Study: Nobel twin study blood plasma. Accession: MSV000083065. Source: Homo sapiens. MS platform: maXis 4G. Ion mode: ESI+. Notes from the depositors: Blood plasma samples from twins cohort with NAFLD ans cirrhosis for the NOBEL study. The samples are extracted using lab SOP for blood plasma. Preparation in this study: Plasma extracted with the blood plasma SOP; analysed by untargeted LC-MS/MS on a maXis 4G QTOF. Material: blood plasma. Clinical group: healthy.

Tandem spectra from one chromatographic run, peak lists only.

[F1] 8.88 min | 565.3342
Product m/z | 129.0875 | 131.0791 | 145.8964 | 165.0893 | 225.0435 | 303.1614 | 406.2822 | 423.3590 | 438.8677 | 439.0997 | 531.4034 | 546.9562 | 562.3820 | 565.3353
abundance | 1 | 1 | 1 | 1 | 1 | 1 | 2 | 2 | 1 | 2 | 1 | 1 | 4 | 100

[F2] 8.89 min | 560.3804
Product m/z | 80.9483 | 149.1344 | 165.0926 | 199.0602 | 313.1864 | 337.2043 | 351.3279 | 377.1891 | 478.3348 | 516.3707 | 519.3239 | 525.3165 | 536.4880 | 560.3786
abundance | 16 | 18 | 17 | 16 | 17 | 20 | 24 | 16 | 25 | 23 | 22 | 18 | 18 | 100

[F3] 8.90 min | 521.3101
Product m/z | 104.1060 | 169.0753 | 184.0715 | 199.1235 | 213.0477 | 286.9415 | 309.1880 | 371.2555 | 433.1845 | 451.4956 | 478.3293 | 488.5146 | 507.4974 | 521.3082
abundance | 3 | 2 | 8 | 2 | 2 | 2 | 2 | 2 | 4 | 2 | 2 | 2 | 3 | 100

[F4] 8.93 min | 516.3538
Product m/z | 89.0576 | 115.0748 | 121.0626 | 147.0843 | 165.1045 | 265.0023 | 309.8013 | 360.2136 | 362.7937 | 451.7770 | 455.2062 | 491.9367 | 514.2825 | 516.3549
abundance | 36 | 25 | 40 | 40 | 27 | 29 | 25 | 27 | 32 | 25 | 28 | 30 | 34 | 100

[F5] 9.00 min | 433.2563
Product m/z | 128.0761 | 158.0926 | 184.0724 | 184.8423 | 204.0226 | 281.1339 | 311.3002 | 330.2030 | 354.1880 | 359.1965 | 367.1895 | 390.8730 | 426.3081 | 433.2573
abundance | 5 | 5 | 8 | 5 | 5 | 4 | 11 | 5 | 5 | 5 | 9 | 5 | 6 | 100

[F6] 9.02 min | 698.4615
Product m/z | 86.0952 | 124.9992 | 166.0607 | 184.0739 | 185.0802 | 222.0904 | 550.3674 | 649.4250 | 650.4219 | 654.4330 | 664.4603 | 665.4551 | 681.4151 | 698.4614
abundance | 4 | 5 | 3 | 100 | 5 | 3 | 3 | 6 | 3 | 2 | 21 | 10 | 4 | 11

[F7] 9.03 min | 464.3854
Product m/z | 147.1183 | 162.9439 | 169.1163 | 184.0743 | 191.0449 | 225.0413 | 237.0750 | 237.1487 | 255.1759 | 266.0247 | 270.8074 | 317.9065 | 419.2650 | 449.3150
abundance | 17 | 15 | 11 | 100 | 14 | 18 | 12 | 13 | 12 | 14 | 11 | 18 | 15 | 13

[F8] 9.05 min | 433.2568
Product m/z | 161.0675 | 192.9209 | 229.0570 | 253.0747 | 265.1909 | 287.9460 | 311.2821 | 338.1990 | 343.7819 | 344.0492 | 367.8678 | 387.3290 | 430.3856 | 433.2622
abundance | 11 | 10 | 8 | 10 | 8 | 8 | 14 | 9 | 10 | 9 | 8 | 14 | 7 | 100

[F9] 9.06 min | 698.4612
Product m/z | 80.9490 | 83.0824 | 86.0950 | 124.9996 | 184.0351 | 184.0737 | 222.0910 | 266.8757 | 331.1779 | 426.8830 | 470.8906 | 653.4319 | 664.4527 | 665.4561
abundance | 4 | 4 | 6 | 8 | 3 | 100 | 3 | 3 | 3 | 2 | 2 | 4 | 5 | 3

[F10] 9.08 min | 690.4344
Product m/z | 86.0973 | 104.1002 | 121.0665 | 184.0740 | 188.0688 | 312.7635 | 371.7226 | 391.1821 | 408.1834 | 524.3676 | 597.1412 | 608.7083 | 646.0344 | 690.4421
abundance | 11 | 6 | 5 | 100 | 8 | 6 | 9 | 5 | 5 | 6 | 7 | 6 | 6 | 31

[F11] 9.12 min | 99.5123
Product m/z | 78.9995 | 82.9985 | 87.0074 | 88.0051 | 89.0042 | 93.0014 | 97.0092 | 98.0080
abundance | 8 | 10 | 29 | 26 | 9 | 20 | 100 | 33

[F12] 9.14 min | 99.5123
Product m/z | 78.9972 | 82.9965 | 87.0036 | 88.0036 | 89.0023 | 97.0104 | 97.9386 | 98.0077
abundance | 14 | 19 | 11 | 56 | 14 | 100 | 6 | 40

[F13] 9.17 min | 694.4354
Product m/z | 125.0012 | 140.9886 | 184.0735 | 185.0782 | 186.0794 | 212.0930 | 245.0302 | 252.2634 | 341.1174 | 431.6897 | 496.2425 | 691.1602 | 692.4535 | 694.4327
abundance | 7 | 2 | 100 | 6 | 3 | 2 | 3 | 3 | 4 | 3 | 3 | 4 | 4 | 22

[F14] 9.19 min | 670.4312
Product m/z | 124.9998 | 184.0751 | 185.0776 | 222.0953 | 241.1058 | 255.1288 | 272.1587 | 300.8826 | 505.7701 | 619.0634 | 625.3997 | 636.4430 | 637.4226 | 653.3958
abundance | 11 | 100 | 15 | 7 | 7 | 6 | 7 | 7 | 6 | 7 | 8 | 11 | 10 | 6

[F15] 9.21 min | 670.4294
Product m/z | 151.1426 | 169.0852 | 184.0745 | 243.0387 | 257.1435 | 259.1661 | 301.9228 | 355.1843 | 389.0278 | 441.2403 | 489.3577 | 636.4360 | 637.4255 | 670.4284
abundance | 7 | 8 | 100 | 6 | 8 | 7 | 6 | 6 | 7 | 10 | 9 | 15 | 8 | 15

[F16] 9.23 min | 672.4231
Product m/z | 124.9998 | 152.9821 | 173.1192 | 184.0732 | 206.9913 | 333.0818 | 420.5076 | 465.3155 | 489.3565 | 490.3654 | 613.3542 | 669.3586 | 669.4091 | 672.4277
abundance | 15 | 17 | 15 | 62 | 14 | 14 | 14 | 17 | 49 | 23 | 30 | 22 | 14 | 100

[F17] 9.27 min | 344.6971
Product m/z | 77.0056 | 86.0973 | 123.0443 | 163.0170 | 179.0740 | 179.9724 | 211.0709 | 229.0757 | 247.0885 | 283.2628 | 297.8545 | 326.2562 | 331.2129 | 344.6946
abundance | 18 | 38 | 21 | 35 | 22 | 19 | 30 | 58 | 100 | 21 | 17 | 18 | 32 | 27

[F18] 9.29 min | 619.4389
Product m/z | 86.1006 | 125.0000 | 184.0737 | 185.0759 | 227.9244 | 245.9361 | 247.9489 | 311.9476 | 331.1766 | 351.9629 | 455.9851 | 558.0063 | 616.4786 | 619.4374
abundance | 2 | 9 | 100 | 4 | 3 | 3 | 2 | 2 | 2 | 2 | 2 | 2 | 2 | 18

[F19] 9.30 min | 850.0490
Product m/z | 184.0750 | 245.9355 | 254.0117 | 299.9229 | 478.3300 | 563.9729 | 592.6931 | 655.9837 | 675.9867 | 807.9119 | 808.0017 | 809.0095 | 847.5433 | 850.0464
abundance | 24 | 5 | 4 | 4 | 4 | 4 | 4 | 6 | 6 | 5 | 100 | 22 | 6 | 11

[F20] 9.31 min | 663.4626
Product m/z | 86.0965 | 124.9986 | 184.0359 | 184.0728 | 191.1109 | 264.2815 | 391.2534 | 394.9779 | 439.2718 | 492.2468 | 554.9849 | 617.8483 | 621.0781 | 663.4655
abundance | 18 | 9 | 8 | 100 | 10 | 8 | 8 | 8 | 8 | 12 | 8 | 12 | 11 | 70

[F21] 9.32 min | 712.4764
Product m/z | 125.0008 | 184.0719 | 185.0798 | 238.0838 | 311.1794 | 313.2780 | 370.0790 | 387.1531 | 391.2752 | 649.4496 | 650.4148 | 678.4643 | 679.4860 | 682.4235
abundance | 13 | 100 | 16 | 17 | 16 | 11 | 12 | 11 | 12 | 12 | 12 | 28 | 25 | 11

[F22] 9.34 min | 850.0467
Product m/z | 183.9507 | 184.0725 | 227.9317 | 228.9137 | 245.9371 | 319.9314 | 391.9477 | 451.9521 | 675.9797 | 807.9438 | 808.0005 | 808.9336 | 809.0176 | 810.0111
abundance | 5 | 32 | 5 | 5 | 7 | 15 | 6 | 8 | 9 | 8 | 100 | 6 | 17 | 5

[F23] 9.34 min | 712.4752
Product m/z | 86.0950 | 184.0721 | 287.0525 | 364.2295 | 449.6774 | 451.9502 | 478.6998 | 569.3142 | 620.0745 | 623.0897 | 649.4234 | 678.4697 | 679.4724 | 690.1611
abundance | 9 | 100 | 9 | 14 | 9 | 10 | 10 | 9 | 12 | 9 | 15 | 23 | 11 | 9

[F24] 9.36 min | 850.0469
Product m/z | 175.9890 | 184.0704 | 186.0776 | 212.9158 | 245.9394 | 299.9242 | 313.0789 | 431.9435 | 808.0030 | 808.8887 | 809.0139 | 809.9954 | 846.4952 | 850.0459
abundance | 11 | 27 | 8 | 6 | 7 | 7 | 7 | 10 | 100 | 6 | 17 | 7 | 8 | 19

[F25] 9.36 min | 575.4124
Product m/z | 117.9572 | 119.0821 | 124.9927 | 173.0957 | 180.0253 | 184.0730 | 237.1041 | 284.9605 | 342.8491 | 386.8969 | 430.6810 | 504.3432 | 508.2389 | 575.4144
abundance | 15 | 12 | 16 | 17 | 16 | 12 | 15 | 13 | 14 | 16 | 21 | 16 | 12 | 100

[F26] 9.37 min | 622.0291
Product m/z | 184.0747 | 229.9258 | 246.9236 | 263.9377 | 290.9265 | 329.9619 | 331.9548 | 351.0052 | 391.9786 | 404.2743 | 477.9891 | 552.0701 | 619.4467 | 622.0312
abundance | 11 | 3 | 3 | 3 | 4 | 5 | 4 | 3 | 3 | 3 | 4 | 3 | 5 | 100

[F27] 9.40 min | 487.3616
Product m/z | 107.0860 | 143.0786 | 179.9778 | 199.8110 | 215.8855 | 232.1453 | 259.0655 | 309.1253 | 358.7508 | 445.1295 | 471.3546 | 479.3388 | 485.3187 | 487.3623
abundance | 5 | 5 | 5 | 5 | 5 | 6 | 5 | 5 | 5 | 5 | 6 | 5 | 6 | 100

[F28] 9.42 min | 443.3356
Product m/z | 80.9459 | 98.0962 | 118.9220 | 125.0008 | 135.9691 | 188.9160 | 237.1184 | 253.0722 | 304.0893 | 320.9513 | 362.2192 | 364.9086 | 384.7550 | 443.3369
abundance | 8 | 6 | 6 | 15 | 6 | 9 | 8 | 6 | 7 | 7 | 7 | 6 | 7 | 100

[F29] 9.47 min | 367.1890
Product m/z | 116.9709 | 157.0156 | 158.9971 | 173.0110 | 174.9975 | 176.9859 | 184.9852 | 189.0052 | 303.1483 | 321.1562 | 326.1592 | 339.1703 | 340.1722 | 344.1693
abundance | 41 | 30 | 35 | 32 | 30 | 31 | 51 | 58 | 69 | 59 | 45 | 100 | 33 | 54

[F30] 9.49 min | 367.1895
Product m/z | 126.9703 | 131.0029 | 156.9799 | 170.9948 | 173.0087 | 174.9894 | 176.9864 | 189.0051 | 303.1460 | 321.1550 | 339.1692 | 340.1711 | 341.1582 | 344.1689
abundance | 21 | 18 | 21 | 33 | 29 | 21 | 21 | 23 | 34 | 60 | 100 | 30 | 30 | 28

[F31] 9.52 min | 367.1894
Product m/z | 158.9939 | 174.9924 | 176.9881 | 199.0276 | 229.0854 | 303.1511 | 303.1862 | 321.1602 | 322.1588 | 326.1620 | 339.1661 | 341.1639 | 344.1732 | 347.1712
abundance | 33 | 100 | 31 | 28 | 28 | 62 | 55 | 92 | 30 | 28 | 85 | 45 | 64 | 32

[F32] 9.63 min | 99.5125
Product m/z | 78.9992 | 79.9956 | 88.0053 | 89.0036 | 96.0051 | 97.0097 | 97.9988
abundance | 32 | 11 | 80 | 11 | 3 | 100 | 14

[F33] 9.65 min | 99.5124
Product m/z | 78.9982 | 79.0221 | 79.9945 | 83.9989 | 84.9454 | 84.9999 | 87.0051 | 88.0036 | 89.0010 | 91.9908 | 93.0012 | 94.0271 | 97.0095 | 98.0059
abundance | 17 | 7 | 6 | 9 | 4 | 9 | 13 | 100 | 12 | 5 | 7 | 7 | 83 | 20

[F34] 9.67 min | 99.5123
Product m/z | 78.9993 | 79.9965 | 88.0042 | 89.0013 | 93.0018 | 96.0093 | 97.0104 | 98.0081
abundance | 18 | 22 | 83 | 40 | 13 | 15 | 100 | 35

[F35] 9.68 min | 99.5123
Product m/z | 76.0214 | 78.0001 | 78.9983 | 85.0219 | 87.0059 | 88.0043 | 96.0096 | 97.0093 | 97.9220 | 98.0062
abundance | 12 | 7 | 15 | 8 | 7 | 99 | 23 | 100 | 5 | 40

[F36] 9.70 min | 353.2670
Product m/z | 121.1038 | 171.9624 | 184.0728 | 210.9974 | 242.1594 | 260.2586 | 264.2686 | 293.3255 | 302.1333 | 311.1440 | 313.2942 | 331.3011 | 331.8461 | 353.2657
abundance | 12 | 14 | 46 | 13 | 17 | 15 | 34 | 13 | 12 | 18 | 42 | 21 | 14 | 100

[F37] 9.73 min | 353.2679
Product m/z | 96.9870 | 151.0743 | 184.0751 | 185.0115 | 203.0274 | 258.0827 | 302.1269 | 303.1336 | 311.1238 | 311.1479 | 311.1983 | 329.1579 | 333.3154 | 353.2659
abundance | 31 | 31 | 37 | 50 | 42 | 28 | 100 | 40 | 34 | 39 | 29 | 44 | 50 | 63

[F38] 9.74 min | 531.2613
Product m/z | 168.9429 | 177.1011 | 233.1741 | 263.0506 | 320.1183 | 375.1710 | 376.1696 | 427.7064 | 431.2313 | 441.1520 | 451.0175 | 487.2974 | 488.2997 | 531.2631
abundance | 4 | 4 | 5 | 13 | 7 | 23 | 8 | 4 | 11 | 5 | 7 | 15 | 5 | 100

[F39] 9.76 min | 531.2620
Product m/z | 184.0696 | 208.1025 | 263.0448 | 319.1100 | 375.1719 | 385.7457 | 403.7673 | 431.2288 | 432.2387 | 487.2935 | 488.3051 | 496.1162 | 515.2361 | 531.2615
abundance | 5 | 6 | 15 | 6 | 22 | 5 | 6 | 12 | 11 | 27 | 9 | 5 | 7 | 100

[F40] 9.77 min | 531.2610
Product m/z | 122.1046 | 228.9453 | 311.9459 | 319.1068 | 375.1684 | 383.2168 | 385.7863 | 402.7620 | 431.2345 | 432.2407 | 487.3017 | 506.3621 | 515.2191 | 531.2625
abundance | 6 | 6 | 6 | 11 | 34 | 6 | 6 | 7 | 20 | 8 | 40 | 6 | 9 | 100

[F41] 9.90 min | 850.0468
Product m/z | 86.0964 | 124.9980 | 184.0723 | 227.9266 | 245.9333 | 292.9258 | 359.9449 | 509.2799 | 563.9645 | 675.9871 | 693.9969 | 808.0051 | 808.9938 | 850.0486
abundance | 8 | 8 | 36 | 10 | 12 | 7 | 14 | 7 | 8 | 9 | 8 | 100 | 15 | 11

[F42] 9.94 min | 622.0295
Product m/z | 184.0734 | 228.9064 | 244.9209 | 245.9338 | 246.9189 | 247.9310 | 287.9457 | 289.9445 | 333.9494 | 352.9389 | 455.9858 | 477.9877 | 540.0012 | 622.0312
abundance | 14 | 5 | 6 | 5 | 6 | 6 | 9 | 6 | 5 | 4 | 6 | 5 | 10 | 100

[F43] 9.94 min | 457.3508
Product m/z | 107.0792 | 143.9519 | 156.8925 | 192.9617 | 224.9995 | 311.2761 | 323.0445 | 342.2874 | 413.2823 | 414.7441 | 416.0221 | 426.7312 | 455.1566 | 457.3517
abundance | 4 | 5 | 5 | 6 | 5 | 6 | 6 | 5 | 4 | 4 | 5 | 5 | 6 | 100

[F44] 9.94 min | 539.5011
Product m/z | 104.1051 | 184.0707 | 200.9865 | 265.1564 | 267.1187 | 269.2341 | 282.2842 | 372.2395 | 436.9946 | 442.4857 | 458.3453 | 466.1523 | 473.1294 | 498.4901
abundance | 71 | 45 | 31 | 31 | 33 | 33 | 59 | 29 | 38 | 34 | 33 | 34 | 36 | 100

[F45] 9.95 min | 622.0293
Product m/z | 184.0757 | 212.9136 | 228.9065 | 232.9185 | 247.9290 | 267.9396 | 269.9399 | 311.9559 | 393.9698 | 413.9718 | 476.0056 | 540.0107 | 558.0165 | 622.0284
abundance | 17 | 7 | 8 | 6 | 6 | 6 | 9 | 7 | 11 | 8 | 7 | 22 | 8 | 100

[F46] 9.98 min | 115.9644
Product m/z | 92.9471 | 115.9642
abundance | 43 | 100

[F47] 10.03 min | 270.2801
Product m/z | 80.9495 | 116.9713 | 125.0949 | 125.9868 | 138.0657 | 160.9742 | 172.1656 | 188.8669 | 189.9970 | 200.1786 | 222.0507 | 224.9790 | 226.7967 | 270.2809
abundance | 6 | 5 | 6 | 5 | 6 | 9 | 7 | 6 | 8 | 6 | 5 | 6 | 8 | 100

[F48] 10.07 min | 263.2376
Product m/z | 81.0720 | 85.0640 | 130.9991 | 135.1197 | 147.1161 | 158.9756 | 161.1365 | 163.1432 | 192.9662 | 233.9012 | 245.2292 | 249.8759 | 251.9151 | 263.2409
abundance | 12 | 12 | 11 | 21 | 18 | 12 | 15 | 15 | 9 | 11 | 39 | 9 | 10 | 100

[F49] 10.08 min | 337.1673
Product m/z | 125.0265 | 140.9931 | 142.9815 | 165.0232 | 167.0359 | 189.0039 | 199.0257 | 203.0209 | 225.0395 | 239.0604 | 243.0494 | 279.2311 | 335.1556 | 337.1681
abundance | 10 | 13 | 19 | 10 | 22 | 28 | 13 | 12 | 10 | 17 | 9 | 9 | 14 | 100

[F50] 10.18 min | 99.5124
Product m/z | 78.9997 | 83.9980 | 87.9679 | 88.0050 | 89.0047 | 93.0020 | 97.0093 | 98.0085
abundance | 33 | 9 | 7 | 65 | 25 | 17 | 100 | 25

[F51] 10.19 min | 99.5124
Product m/z | 78.9993 | 83.9973 | 88.0046 | 89.0019 | 96.8990 | 97.0094 | 97.1164 | 97.9891 | 98.0089
abundance | 28 | 6 | 70 | 10 | 4 | 100 | 6 | 5 | 22

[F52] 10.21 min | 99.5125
Product m/z | 83.9961 | 88.0052 | 88.0274 | 89.0062 | 97.0107 | 98.0068
abundance | 4 | 69 | 8 | 8 | 100 | 36

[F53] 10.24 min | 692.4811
Product m/z | 124.9995 | 179.0667 | 184.0405 | 184.0732 | 185.0750 | 193.1609 | 203.9937 | 274.0256 | 313.1633 | 327.8484 | 473.6890 | 508.7144 | 690.4742 | 692.4842
abundance | 22 | 6 | 8 | 100 | 6 | 8 | 8 | 7 | 6 | 10 | 6 | 8 | 17 | 31

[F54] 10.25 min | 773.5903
Product m/z | 86.0959 | 124.9988 | 169.0880 | 184.0326 | 184.0742 | 185.0760 | 240.1002 | 390.1472 | 693.9913 | 769.4957 | 769.5940 | 770.5980 | 771.6011 | 773.5855
abundance | 5 | 6 | 1 | 1 | 100 | 10 | 2 | 1 | 8 | 2 | 8 | 6 | 2 | 6

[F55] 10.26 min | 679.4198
Product m/z | 119.9565 | 184.0730 | 184.1016 | 266.9951 | 293.1297 | 313.1313 | 379.7025 | 455.2474 | 472.2534 | 517.2394 | 544.2213 | 546.3181 | 677.3928 | 679.4191
abundance | 3 | 22 | 5 | 3 | 3 | 4 | 4 | 3 | 4 | 3 | 3 | 3 | 5 | 100

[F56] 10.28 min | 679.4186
Product m/z | 92.0595 | 176.1189 | 184.0763 | 185.0802 | 186.0282 | 203.1412 | 252.8692 | 323.1964 | 564.6465 | 660.5469 | 676.4481 | 676.4984 | 677.3997 | 679.4195
abundance | 4 | 3 | 29 | 6 | 3 | 3 | 3 | 3 | 3 | 3 | 4 | 7 | 4 | 100

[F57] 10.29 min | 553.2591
Product m/z | 115.9655 | 184.0722 | 246.9187 | 248.9146 | 255.0955 | 408.9737 | 436.3316 | 481.9860 | 498.5140 | 527.9925 | 528.4893 | 528.9934 | 536.9948 | 553.2510
abundance | 32 | 13 | 12 | 14 | 16 | 13 | 14 | 14 | 18 | 100 | 18 | 22 | 78 | 73

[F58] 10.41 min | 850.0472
Product m/z | 175.1555 | 184.0742 | 227.9250 | 234.9658 | 245.9356 | 249.9039 | 297.9326 | 299.9304 | 451.9601 | 478.3239 | 559.5260 | 808.0009 | 809.0106 | 850.0463
abundance | 5 | 69 | 6 | 9 | 10 | 5 | 5 | 6 | 5 | 5 | 5 | 100 | 14 | 16

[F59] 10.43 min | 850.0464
Product m/z | 80.9472 | 175.9909 | 184.0732 | 197.0813 | 236.9576 | 238.0446 | 245.9391 | 299.9302 | 675.9558 | 693.9830 | 807.9999 | 809.0029 | 846.5494 | 850.0511
abundance | 5 | 7 | 43 | 5 | 5 | 5 | 11 | 12 | 7 | 6 | 100 | 20 | 5 | 12

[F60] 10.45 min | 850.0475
Product m/z | 125.0005 | 171.9962 | 184.0733 | 191.1034 | 225.9290 | 227.9242 | 245.9353 | 246.9166 | 358.9409 | 451.9519 | 695.9958 | 808.0008 | 809.0032 | 850.0476
abundance | 11 | 6 | 44 | 5 | 8 | 15 | 6 | 12 | 5 | 5 | 7 | 100 | 22 | 25

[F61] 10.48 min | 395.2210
Product m/z | 145.0152 | 174.9932 | 177.0034 | 189.0058 | 191.0051 | 198.9998 | 203.0188 | 313.1680 | 349.1906 | 351.1872 | 367.2044 | 368.2031 | 369.1924 | 372.2030
abundance | 21 | 23 | 20 | 58 | 22 | 22 | 25 | 22 | 78 | 23 | 100 | 37 | 38 | 60

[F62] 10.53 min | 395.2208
Product m/z | 170.9946 | 173.0101 | 174.9900 | 177.0031 | 179.0042 | 185.0066 | 189.0056 | 313.1671 | 331.1790 | 349.1896 | 351.1878 | 367.2010 | 369.1960 | 372.2096
abundance | 19 | 25 | 38 | 16 | 13 | 10 | 22 | 29 | 62 | 44 | 12 | 100 | 24 | 20

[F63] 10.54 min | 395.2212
Product m/z | 158.9942 | 172.9920 | 174.9895 | 189.0089 | 191.0202 | 313.1659 | 331.1741 | 349.1884 | 351.1834 | 367.1980 | 368.1990 | 369.1961 | 372.2057 | 374.1989
abundance | 17 | 15 | 47 | 24 | 45 | 37 | 60 | 70 | 25 | 100 | 16 | 30 | 37 | 21

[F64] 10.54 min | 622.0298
Product m/z | 184.0771 | 225.9329 | 227.9228 | 245.9369 | 247.9342 | 267.9369 | 287.9494 | 289.9433 | 331.9582 | 352.9486 | 393.9652 | 540.0062 | 558.0248 | 622.0295
abundance | 11 | 5 | 5 | 7 | 6 | 7 | 7 | 9 | 6 | 5 | 4 | 15 | 5 | 100

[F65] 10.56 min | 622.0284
Product m/z | 140.0718 | 168.0013 | 225.9306 | 226.9154 | 245.9324 | 287.9454 | 289.9385 | 395.9717 | 413.9827 | 478.0019 | 519.9971 | 540.0017 | 558.0267 | 622.0291
abundance | 3 | 4 | 4 | 6 | 5 | 5 | 3 | 4 | 3 | 3 | 5 | 12 | 5 | 100

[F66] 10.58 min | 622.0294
Product m/z | 119.0840 | 184.0765 | 247.9288 | 269.9325 | 290.9286 | 413.9830 | 415.9753 | 475.9881 | 477.9898 | 492.8288 | 539.9555 | 540.0111 | 540.9969 | 622.0272
abundance | 3 | 5 | 3 | 4 | 5 | 5 | 3 | 3 | 12 | 3 | 3 | 11 | 3 | 100

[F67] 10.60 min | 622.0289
Product m/z | 212.9135 | 243.9441 | 245.9429 | 246.9191 | 247.9354 | 267.9427 | 269.9390 | 272.9368 | 289.9412 | 290.9267 | 393.9709 | 415.9731 | 540.0041 | 622.0297
abundance | 4 | 3 | 5 | 4 | 8 | 4 | 5 | 4 | 4 | 3 | 4 | 4 | 12 | 100

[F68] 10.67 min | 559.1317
Product m/z | 83.0211 | 86.0967 | 177.0824 | 177.1169 | 207.1283 | 211.0081 | 219.1360 | 225.0614 | 248.9077 | 373.0955 | 395.9009 | 457.1168 | 556.8046 | 559.1338
abundance | 4 | 6 | 6 | 4 | 5 | 4 | 4 | 4 | 4 | 7 | 5 | 4 | 6 | 100

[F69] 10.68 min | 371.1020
Product m/z | 91.0561 | 153.0971 | 180.0708 | 267.0010 | 281.0496 | 283.0451 | 285.0115 | 286.0152 | 331.3002 | 355.0730 | 357.0682 | 358.0652 | 369.1891 | 371.1071
abundance | 34 | 12 | 12 | 23 | 14 | 12 | 32 | 20 | 27 | 100 | 20 | 14 | 17 | 14

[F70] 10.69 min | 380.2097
Product m/z | 153.0190 | 157.0159 | 174.9898 | 185.0119 | 189.0061 | 199.0021 | 199.0280 | 337.1720 | 339.1830 | 340.1942 | 341.1793 | 357.1965 | 358.1968 | 359.1914
abundance | 13 | 14 | 37 | 33 | 40 | 14 | 32 | 18 | 80 | 17 | 22 | 100 | 13 | 27

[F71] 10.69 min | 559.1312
Product m/z | 109.0649 | 223.0671 | 224.0631 | 225.0431 | 234.0516 | 277.1435 | 351.1852 | 373.1080 | 375.0932 | 382.3029 | 420.7977 | 478.3301 | 537.1287 | 559.1324
abundance | 7 | 6 | 10 | 10 | 6 | 7 | 8 | 10 | 8 | 8 | 7 | 9 | 9 | 100

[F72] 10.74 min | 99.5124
Product m/z | 76.9350 | 79.0012 | 79.9980 | 83.9976 | 84.9950 | 88.0045 | 88.0932 | 89.0016 | 92.9465 | 97.0096 | 98.0074
abundance | 3 | 5 | 9 | 7 | 4 | 73 | 3 | 10 | 3 | 100 | 25

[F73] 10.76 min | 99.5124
Product m/z | 78.0267 | 79.0009 | 83.9959 | 88.0038 | 89.0016 | 89.8896 | 97.0096 | 98.0069
abundance | 4 | 11 | 4 | 35 | 8 | 4 | 100 | 34

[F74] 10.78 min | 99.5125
Product m/z | 78.9985 | 79.9970 | 83.9973 | 86.9420 | 87.0042 | 88.0048 | 91.9890 | 97.0093 | 98.0077
abundance | 12 | 4 | 4 | 3 | 4 | 71 | 4 | 100 | 42

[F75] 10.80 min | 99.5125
Product m/z | 78.9995 | 87.9693 | 88.0049 | 89.0047 | 97.0102 | 98.0015
abundance | 18 | 8 | 51 | 18 | 100 | 13

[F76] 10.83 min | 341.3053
Product m/z | 85.1007 | 89.0589 | 125.0198 | 148.9758 | 154.9684 | 163.1455 | 170.0398 | 199.0546 | 265.1428 | 265.2527 | 267.2589 | 311.2419 | 324.3335 | 341.3081
abundance | 9 | 8 | 8 | 8 | 8 | 7 | 8 | 9 | 6 | 7 | 7 | 8 | 8 | 100

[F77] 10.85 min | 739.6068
Product m/z | 86.0966 | 98.9860 | 124.9997 | 166.0627 | 184.0746 | 185.0773 | 186.0730 | 321.1689 | 325.1549 | 378.2858 | 381.2993 | 382.3052 | 735.5707 | 736.5607
abundance | 5 | 2 | 5 | 2 | 100 | 3 | 2 | 2 | 2 | 2 | 31 | 8 | 2 | 2

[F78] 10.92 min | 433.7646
Product m/z | 86.0956 | 124.9996 | 152.9909 | 163.0135 | 181.0222 | 184.0728 | 191.0038 | 201.0048 | 203.0378 | 211.0219 | 215.0283 | 243.0361 | 361.1703 | 362.1686
abundance | 23 | 56 | 13 | 26 | 12 | 100 | 18 | 25 | 12 | 13 | 16 | 12 | 42 | 16

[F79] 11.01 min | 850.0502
Product m/z | 124.9973 | 184.0736 | 185.0814 | 227.9277 | 230.9323 | 246.9250 | 359.9438 | 506.3521 | 563.9788 | 675.9717 | 808.0002 | 809.0000 | 846.6205 | 850.0460
abundance | 7 | 57 | 5 | 9 | 5 | 6 | 7 | 11 | 6 | 12 | 100 | 6 | 6 | 16

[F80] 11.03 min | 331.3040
Product m/z | 75.0256 | 111.0627 | 124.0902 | 125.1350 | 205.8747 | 212.8819 | 232.0661 | 233.0334 | 247.8824 | 263.0989 | 313.2910 | 329.2202 | 329.2922 | 331.3054
abundance | 13 | 17 | 26 | 19 | 12 | 13 | 12 | 12 | 17 | 17 | 31 | 13 | 12 | 100

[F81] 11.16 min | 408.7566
Product m/z | 85.1030 | 86.0951 | 124.9986 | 154.0014 | 163.0177 | 184.0740 | 184.9856 | 195.0736 | 199.0082 | 199.0220 | 264.2717 | 265.2737 | 335.1544 | 354.1972
abundance | 30 | 33 | 39 | 16 | 27 | 100 | 19 | 19 | 20 | 19 | 18 | 24 | 25 | 26

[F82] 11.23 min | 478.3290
Product m/z | 86.0948 | 131.0865 | 155.0119 | 163.0205 | 187.0447 | 228.9209 | 265.2610 | 361.1095 | 363.1295 | 393.9510 | 401.6770 | 416.3339 | 475.3035 | 478.3224
abundance | 42 | 24 | 25 | 24 | 22 | 26 | 22 | 22 | 29 | 24 | 39 | 24 | 22 | 100

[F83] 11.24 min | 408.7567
Product m/z | 86.0965 | 124.9991 | 140.9845 | 163.0191 | 181.0204 | 181.0601 | 184.0747 | 187.0112 | 199.0017 | 199.0238 | 237.1157 | 264.2710 | 337.1600 | 354.1983
abundance | 85 | 30 | 58 | 82 | 50 | 35 | 100 | 37 | 35 | 32 | 41 | 48 | 31 | 34

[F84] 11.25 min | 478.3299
Product m/z | 86.0991 | 140.9823 | 153.0213 | 154.9461 | 169.0216 | 225.1825 | 243.1341 | 313.2158 | 315.0136 | 398.1528 | 443.2124 | 449.7168 | 475.2527 | 478.3340
abundance | 67 | 20 | 18 | 24 | 23 | 18 | 19 | 20 | 29 | 26 | 20 | 20 | 25 | 100

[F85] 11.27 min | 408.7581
Product m/z | 86.0979 | 124.9991 | 163.0165 | 181.0270 | 184.0771 | 189.0073 | 193.0489 | 209.0841 | 214.0418 | 255.0966 | 337.1727 | 339.1736 | 354.1982 | 357.1975
abundance | 56 | 45 | 85 | 35 | 51 | 46 | 33 | 36 | 34 | 42 | 50 | 75 | 100 | 57

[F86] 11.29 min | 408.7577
Product m/z | 86.0966 | 181.0276 | 184.0751 | 185.0097 | 187.0018 | 189.0044 | 190.9989 | 199.0017 | 240.1012 | 264.2628 | 339.1761 | 357.1939 | 359.1826 | 367.2056
abundance | 60 | 36 | 100 | 35 | 22 | 19 | 43 | 22 | 20 | 23 | 41 | 39 | 19 | 21

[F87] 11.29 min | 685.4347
Product m/z | 125.0023 | 133.0866 | 137.0160 | 155.1030 | 177.1131 | 184.0738 | 232.1299 | 254.2899 | 364.2206 | 385.3662 | 499.4367 | 675.9821 | 683.3186 | 685.4291
abundance | 23 | 21 | 14 | 16 | 12 | 100 | 12 | 12 | 12 | 13 | 28 | 11 | 18 | 71

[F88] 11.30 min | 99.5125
Product m/z | 78.9829 | 79.0000 | 79.0463 | 83.9968 | 88.0049 | 88.0277 | 89.0027 | 92.9486 | 92.9993 | 96.9146 | 97.0096 | 98.0069
abundance | 1 | 7 | 3 | 2 | 80 | 2 | 16 | 2 | 2 | 1 | 100 | 41

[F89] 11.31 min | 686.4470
Product m/z | 117.0932 | 178.1106 | 184.0756 | 292.2392 | 309.2148 | 408.1693 | 431.0839 | 450.0636 | 497.2166 | 497.3910 | 609.4129 | 683.4296 | 684.4903 | 686.4474
abundance | 4 | 4 | 30 | 6 | 5 | 4 | 4 | 4 | 4 | 5 | 6 | 6 | 8 | 100

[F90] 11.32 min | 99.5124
Product m/z | 75.9450 | 76.9326 | 78.9970 | 83.9963 | 88.0047 | 89.0026 | 93.0011 | 97.0100 | 98.0072
abundance | 3 | 5 | 13 | 4 | 60 | 21 | 5 | 100 | 54

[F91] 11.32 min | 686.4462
Product m/z | 89.0605 | 96.0548 | 123.0404 | 133.0831 | 137.0117 | 159.1345 | 184.0729 | 185.0812 | 329.1638 | 502.2679 | 578.5293 | 675.4662 | 684.0423 | 686.4475
abundance | 4 | 4 | 5 | 6 | 8 | 4 | 33 | 4 | 6 | 5 | 4 | 5 | 5 | 100
